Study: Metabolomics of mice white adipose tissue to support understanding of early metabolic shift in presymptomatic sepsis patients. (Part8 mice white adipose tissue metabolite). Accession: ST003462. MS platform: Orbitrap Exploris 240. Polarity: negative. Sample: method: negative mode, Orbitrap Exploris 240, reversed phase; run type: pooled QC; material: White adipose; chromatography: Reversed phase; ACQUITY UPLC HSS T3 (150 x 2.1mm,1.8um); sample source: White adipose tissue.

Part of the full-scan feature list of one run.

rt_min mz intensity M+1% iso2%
11.39 209.919 4.2e4 - -
11.39 297.925 4.2e4 - -
11.39 130.984 3.8e4 - -
11.39 271.874 3.8e4 - -
11.39 766.695 3.6e4 - -
11.39 816.710 3.2e4 - -
11.40 484.834 6.0e4 - -
11.40 480.811 4.5e4 - -
11.40 394.818 3.6e4 - -
11.40 221.842 3.3e4 - -
11.41 250.884 4.2e4 - -
11.41 193.997 3.3e4 - -
11.42 219.951 1.2e5 - -
11.42 256.921 4.3e4 - -
11.43 223.901 1.3e5 - -
11.43 121.905 7.6e4 - -
11.43 256.868 3.9e4 - -
11.43 259.872 3.8e4 - -
11.43 132.923 3.8e4 - -
11.43 235.827 3.4e4 - -
11.45 83.931 5.8e4 - -
11.45 201.867 3.9e4 - -
11.45 229.862 3.7e4 - -
11.45 131.944 3.6e4 - -
11.45 222.841 3.4e4 - -
11.45 157.863 3.3e4 - -
11.46 257.920 4.6e4 - -
11.46 343.893 3.4e4 - -
11.47 102.934 9.1e4 - -
11.47 541.824 4.9e4 - -
11.47 426.829 4.4e4 - -
11.47 550.800 3.4e4 - -
11.48 624.755 4.8e4 - -
11.48 251.914 3.4e4 - -
11.49 407.879 3.8e4 - -
11.49 181.907 3.6e4 - -
11.49 372.901 3.6e4 - -
11.49 147.935 3.2e4 - -
11.50 308.864 4.0e4 - -
11.50 276.896 3.4e4 - -
11.50 414.851 3.3e4 - -
11.51 669.750 4.0e4 - -
11.51 488.778 3.4e4 - -
11.51 172.894 3.3e4 - -
11.52 219.951 1.2e5 - -
11.52 557.871 3.9e4 - -
11.52 557.815 3.5e4 - -
11.52 236.920 3.3e4 - -
11.53 288.936 4.5e4 - -
11.53 790.695 4.2e4 - -
11.53 220.945 3.5e4 - -
11.53 204.974 3.4e4 - -
11.53 594.838 3.4e4 - -
11.53 299.825 3.4e4 - -
11.54 216.870 4.5e4 - -
11.54 690.750 4.0e4 - -
11.54 305.870 3.9e4 - -
11.54 214.880 3.8e4 - -
11.54 778.711 3.7e4 - -
11.54 553.876 3.5e4 - -
11.54 261.900 3.3e4 - -
11.56 306.859 3.8e4 - -
11.56 468.816 3.6e4 - -
11.56 748.725 3.3e4 - -
11.57 209.919 4.6e4 - -
11.57 616.768 4.3e4 - -
11.57 535.807 3.7e4 - -
11.58 390.872 4.8e4 - -
11.58 149.004 4.8e4 - -
11.58 271.228 4.3e4 - -
11.58 318.798 3.9e4 - -
11.58 394.817 3.3e4 - -
11.58 285.853 3.3e4 - -
11.59 306.908 3.8e4 - -
11.59 191.946 3.3e4 - -
11.60 83.931 4.5e4 - -
11.60 124.891 4.3e4 - -
11.60 290.890 3.7e4 - -
11.61 201.867 4.1e4 - -
11.61 426.103 3.5e4 - -
11.61 369.878 3.2e4 - -
11.62 223.901 1.3e5 - -
11.62 793.691 5.5e4 - -
11.62 403.849 3.6e4 - -
11.62 437.814 3.3e4 - -
11.63 496.790 4.4e4 - -
11.64 624.755 4.8e4 - -
11.64 155.897 3.5e4 - -
11.64 203.074 3.3e4 - -
11.65 102.934 8.1e4 - -
11.65 450.843 3.9e4 - -
11.65 114.949 3.5e4 - -
11.65 344.864 3.3e4 - -
11.65 556.720 3.2e4 - -
11.67 339.233 4.5e4 - -
11.67 246.908 4.3e4 - -
11.67 617.767 3.5e4 - -
11.67 128.871 3.2e4 - -
11.67 173.876 3.2e4 - -
11.68 446.906 6.1e4 - -
11.68 417.850 4.2e4 - -
11.68 248.922 4.0e4 - -
11.68 579.811 3.5e4 - -
11.69 324.908 3.5e4 - -
11.70 616.768 3.4e4 - -
11.70 477.778 3.3e4 - -
11.70 766.695 3.3e4 - -
11.71 517.780 3.2e4 - -
11.72 175.962 6.0e4 - -
11.73 104.929 4.8e4 - -
11.73 346.863 4.7e4 - -
11.73 748.723 4.0e4 - -
11.73 285.853 3.3e4 - -
11.74 102.933 6.9e4 - -
11.74 159.887 4.9e4 - -
11.74 172.894 3.9e4 - -
11.74 414.851 3.2e4 - -
11.75 680.058 1.2e5 71 45
11.75 219.951 1.2e5 - -
11.75 204.974 3.3e4 - -
11.75 192.890 3.2e4 - -
11.76 670.029 9.5e4 64 46
11.76 165.894 4.6e4 - -
11.76 174.952 4.3e4 - -
11.76 202.929 4.0e4 - -
11.76 284.878 3.7e4 - -
11.76 176.949 3.6e4 - -
11.76 488.780 3.6e4 - -
11.76 131.944 3.4e4 - -
11.78 223.901 1.3e5 - -
11.78 312.837 4.7e4 - -
11.78 182.902 4.5e4 - -
11.78 216.870 3.7e4 - -
11.78 142.929 3.6e4 - -
11.78 454.135 3.3e4 - -
11.79 294.880 5.1e4 - -
11.80 102.934 6.2e4 - -
11.80 538.826 4.3e4 - -
11.80 576.863 4.0e4 - -
11.80 266.896 3.5e4 - -
11.81 271.874 4.5e4 - -
11.81 860.678 4.5e4 - -
11.81 519.778 3.9e4 - -
11.81 594.838 3.8e4 - -
11.81 276.896 3.5e4 - -
11.81 617.768 3.4e4 - -
11.81 147.935 3.3e4 - -
11.82 624.707 5.1e4 - -
11.82 263.866 4.9e4 - -
11.82 654.806 4.7e4 - -
11.82 550.799 4.3e4 - -
11.82 308.864 3.8e4 - -
11.82 318.798 3.7e4 - -
11.82 209.919 3.7e4 - -
11.82 553.875 3.6e4 - -
11.82 343.893 3.3e4 - -
11.82 451.808 3.3e4 - -
11.83 384.935 4.7e4 - -
11.83 184.890 4.0e4 - -
11.83 616.768 3.7e4 - -
11.83 118.993 3.2e4 - -
11.84 102.933 9.6e4 - -
11.84 500.784 9.5e4 - -
11.84 166.994 4.1e4 - -
11.84 330.899 3.6e4 - -
11.84 339.858 3.3e4 - -
11.85 141.936 4.0e4 - -
11.85 330.827 3.9e4 - -
11.86 463.890 4.3e4 - -
11.86 344.864 3.6e4 - -
11.86 539.825 3.5e4 - -
11.86 256.867 3.4e4 - -
11.87 748.723 3.9e4 - -
11.88 260.902 3.8e4 - -
11.88 579.814 3.6e4 - -
11.88 744.784 3.6e4 - -
11.88 321.872 3.2e4 - -
11.90 285.853 3.6e4 - -
11.90 206.855 3.5e4 - -
11.90 557.871 3.4e4 - -
11.91 238.858 4.1e4 - -
11.91 372.901 3.7e4 - -
11.92 187.097 3.4e4 - -
11.92 612.748 3.2e4 - -
11.93 474.781 4.7e4 - -
11.93 180.919 3.7e4 - -
11.94 302.874 3.9e4 - -
11.94 170.833 3.7e4 - -
11.95 544.819 4.2e4 - -
11.95 187.889 4.1e4 - -
11.95 178.904 3.9e4 - -
11.95 365.884 3.4e4 - -
11.95 432.182 3.3e4 - -
11.96 171.947 4.4e4 - -
11.96 156.895 3.7e4 - -
11.96 134.988 3.5e4 - -
11.97 325.907 3.9e4 - -
11.97 535.807 3.8e4 - -
11.97 162.933 3.5e4 - -
11.98 218.952 3.7e4 - -
11.98 816.711 3.4e4 - -
11.98 616.766 3.2e4 - -
11.98 333.864 3.2e4 - -
11.99 223.901 1.2e5 - -
11.99 222.841 3.5e4 - -
11.99 452.923 3.2e4 - -
12.00 556.720 4.9e4 - -
12.00 100.953 3.4e4 - -
12.02 102.934 7.0e4 - -
12.03 102.957 3.3e4 - -
12.04 285.853 3.3e4 - -
12.05 159.887 4.8e4 - -
12.05 305.870 3.9e4 - -
12.05 617.768 3.8e4 - -
12.05 186.934 3.8e4 - -
12.05 417.849 3.8e4 - -
12.05 468.816 3.8e4 - -
12.05 216.870 3.7e4 - -
12.06 102.933 8.0e4 - -
12.06 356.129 4.3e4 - -
12.06 343.893 4.0e4 - -
12.06 550.800 3.7e4 - -
12.06 538.801 3.7e4 - -
12.06 191.946 3.4e4 - -
12.08 309.857 6.5e4 - -
12.08 756.741 3.5e4 - -
12.09 426.829 5.2e4 - -
12.09 201.867 4.7e4 - -
12.09 142.929 3.9e4 - -
12.09 598.855 3.7e4 - -
12.09 284.878 3.2e4 - -
12.10 312.837 6.3e4 - -
12.10 237.873 5.4e4 - -
12.10 594.838 5.1e4 - -
12.10 165.894 4.4e4 - -
12.10 235.827 3.4e4 - -
12.10 276.896 3.4e4 - -
12.10 118.993 3.3e4 - -
12.12 690.750 4.5e4 - -
12.12 606.789 3.5e4 - -
12.12 678.797 3.4e4 - -
12.13 611.717 3.8e4 - -
12.14 162.934 4.3e4 - -
12.14 228.897 4.3e4 - -
12.14 372.901 3.7e4 - -
12.14 320.834 3.5e4 - -
12.15 102.934 7.4e4 - -
12.15 324.846 3.5e4 - -
12.15 100.953 3.5e4 - -
12.15 231.871 3.5e4 - -
12.15 209.918 3.3e4 - -
12.16 561.866 3.9e4 - -
12.16 214.880 3.5e4 - -
12.16 602.765 3.4e4 - -
12.16 483.792 3.3e4 - -
12.17 606.038 5.2e4 - -
12.17 455.786 3.3e4 - -
12.18 224.909 4.7e4 - -
12.19 223.902 1.3e5 - -
12.19 576.862 3.9e4 - -
12.19 464.803 3.9e4 - -
12.19 131.944 3.6e4 - -
12.19 535.807 3.4e4 - -
12.19 206.855 3.4e4 - -
12.19 134.988 3.3e4 - -
12.19 403.850 3.3e4 - -
12.20 362.941 4.8e4 - -
12.20 365.884 4.1e4 - -
12.20 308.864 4.0e4 - -
12.20 89.941 3.8e4 - -
12.20 530.792 3.2e4 - -
12.21 147.942 3.7e4 - -
12.21 147.935 3.4e4 - -
12.21 157.863 3.3e4 - -
12.22 517.779 3.6e4 - -
12.24 610.810 5.0e4 - -
12.24 146.884 4.1e4 - -
12.24 246.908 3.2e4 - -
12.25 489.826 4.8e4 - -
12.25 398.887 4.2e4 - -
12.25 357.922 4.2e4 - -
12.25 414.851 3.4e4 - -
12.25 118.993 3.2e4 - -
12.26 200.859 1.2e5 - -
12.27 134.895 1.0e5 - -
12.27 241.914 7.2e4 - -
12.27 142.929 4.8e4 - -
12.27 202.929 4.1e4 - -
12.27 86.947 4.0e4 - -
12.27 257.920 3.9e4 - -
12.27 284.878 3.8e4 - -
12.28 616.768 4.2e4 - -
12.28 450.842 3.3e4 - -
12.30 147.939 3.8e4 - -
12.30 579.813 3.5e4 - -
12.30 790.695 3.2e4 - -
12.31 102.934 8.9e4 - -
12.31 518.831 4.7e4 - -
12.32 318.798 4.1e4 - -
12.32 538.801 3.5e4 - -
12.33 778.711 3.3e4 - -
12.36 208.977 3.2e4 - -
12.37 102.933 7.1e4 - -
12.37 136.906 4.4e4 - -
12.37 330.827 3.2e4 - -
12.38 155.897 3.9e4 - -
12.38 172.894 3.2e4 - -
12.39 191.932 5.2e4 - -
12.39 250.884 4.3e4 - -
12.39 325.907 4.1e4 - -
12.39 488.778 3.6e4 - -
12.40 83.931 4.3e4 - -
12.40 608.736 3.8e4 - -
12.40 340.203 3.3e4 - -
12.41 297.925 4.4e4 - -
12.41 204.974 3.7e4 - -
12.42 259.872 4.0e4 - -
12.42 342.825 3.4e4 - -
12.42 228.897 3.3e4 - -
12.43 201.867 5.7e4 - -
12.43 118.993 3.6e4 - -
12.43 89.941 3.3e4 - -
12.43 157.863 3.3e4 - -
12.44 102.934 6.9e4 - -
12.44 186.934 3.9e4 - -
12.46 324.908 3.8e4 - -
12.46 624.708 3.8e4 - -
12.46 641.777 3.4e4 - -
12.46 128.871 3.2e4 - -
12.47 219.951 1.1e5 - -
12.47 170.833 3.8e4 - -
12.47 221.843 3.5e4 - -
12.48 141.936 4.1e4 - -
12.48 262.858 3.5e4 - -
12.49 611.718 3.2e4 - -
12.50 130.984 4.6e4 - -
12.50 276.896 3.7e4 - -
12.50 464.803 3.6e4 - -
12.51 178.904 3.9e4 - -
12.51 320.834 3.3e4 - -
12.53 101.981 3.8e4 - -
12.54 576.863 4.0e4 - -
12.54 292.883 3.7e4 - -
12.55 372.901 4.0e4 - -
12.55 191.946 3.4e4 - -
12.55 321.872 3.3e4 - -
12.56 496.790 4.4e4 - -
12.56 535.807 3.9e4 - -
12.56 522.776 3.8e4 - -
12.58 102.933 8.1e4 - -
12.58 146.884 3.9e4 - -
12.59 598.855 4.3e4 - -
12.60 259.872 3.8e4 - -
12.60 305.870 3.7e4 - -
12.60 271.874 3.5e4 - -
12.60 199.851 3.5e4 - -
12.60 256.868 3.4e4 - -
12.60 594.838 3.3e4 - -
12.61 235.827 4.9e4 - -
12.61 222.841 4.0e4 - -
12.61 174.952 3.9e4 - -
12.61 171.947 3.4e4 - -
12.61 114.949 3.3e4 - -
12.62 384.874 4.5e4 - -
12.62 355.849 3.7e4 - -
12.62 187.873 3.5e4 - -
12.63 209.918 3.6e4 - -
12.63 206.855 3.4e4 - -
12.64 219.951 1.1e5 - -
12.64 102.934 7.9e4 - -
12.64 233.890 4.3e4 - -
12.64 394.818 3.8e4 - -
12.64 147.935 3.6e4 - -
12.64 556.720 3.5e4 - -
12.64 672.780 3.3e4 - -
12.64 407.879 3.3e4 - -
12.65 690.750 4.0e4 - -
12.65 550.800 3.7e4 - -
12.65 450.842 3.4e4 - -
12.65 218.952 3.4e4 - -
12.65 539.826 3.2e4 - -
12.65 678.796 3.2e4 - -
12.68 246.908 3.6e4 - -
12.68 748.724 3.6e4 - -
12.71 223.951 4.1e4 - -
12.72 462.878 6.1e4 - -
12.72 266.896 4.6e4 - -
12.72 136.906 3.7e4 - -
12.72 118.993 3.4e4 - -
12.72 221.842 3.4e4 - -
12.72 119.033 3.3e4 - -
12.73 306.859 3.2e4 - -
12.74 219.951 8.7e4 - -
12.74 557.871 3.9e4 - -
12.74 340.203 3.8e4 - -
12.74 756.742 3.3e4 - -
12.75 538.801 4.2e4 - -
12.75 147.939 3.8e4 - -
12.75 214.880 3.2e4 - -
12.76 200.859 1.1e5 - -
